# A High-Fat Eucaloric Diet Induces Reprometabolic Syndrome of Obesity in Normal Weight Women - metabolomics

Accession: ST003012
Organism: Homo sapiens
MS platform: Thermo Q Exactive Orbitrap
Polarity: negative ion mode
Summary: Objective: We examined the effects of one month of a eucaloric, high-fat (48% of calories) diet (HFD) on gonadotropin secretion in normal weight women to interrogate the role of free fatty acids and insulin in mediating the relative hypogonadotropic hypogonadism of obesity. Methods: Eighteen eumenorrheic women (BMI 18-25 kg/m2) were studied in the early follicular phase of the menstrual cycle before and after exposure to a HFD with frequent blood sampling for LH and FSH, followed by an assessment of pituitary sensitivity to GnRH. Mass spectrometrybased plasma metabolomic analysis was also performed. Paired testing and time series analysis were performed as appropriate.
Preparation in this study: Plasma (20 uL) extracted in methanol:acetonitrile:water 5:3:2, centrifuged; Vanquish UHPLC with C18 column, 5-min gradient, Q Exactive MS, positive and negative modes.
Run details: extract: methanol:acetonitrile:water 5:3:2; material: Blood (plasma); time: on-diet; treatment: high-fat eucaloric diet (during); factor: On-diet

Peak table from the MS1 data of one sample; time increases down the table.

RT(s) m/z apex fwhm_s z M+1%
288 192.041 9.4e3 3 - -
288 139.943 9.2e3 7 - -
289 195.939 1.1e4 9 - -
289 154.935 9.8e3 3 - -
289 111.044 9.3e3 6 - -
289 113.925 9.2e3 8 - -
290 112.022 9.8e3 17 - -
290 83.026 1.2e4 8 - -
291 114.055 1.0e4 8 - -
291 154.974 9.6e3 4 - -
292 256.910 9.9e3 5 - -
292 162.019 1.1e4 15 - -
293 171.077 1.1e4 3 - -
293 115.998 9.6e3 5 - -
293 157.005 9.6e3 7 - -
294 160.935 1.2e4 4 - -
294 197.067 9.6e3 8 - -
294 111.044 9.2e3 4 - -
296 131.035 1.6e4 5 - -
296 332.884 1.1e4 3 - -
296 214.939 9.2e3 3 - -
296 115.002 1.3e4 2 - -
296 172.965 1.1e4 5 - -
297 105.029 9.4e3 3 - -
297 188.887 9.3e3 3 - -
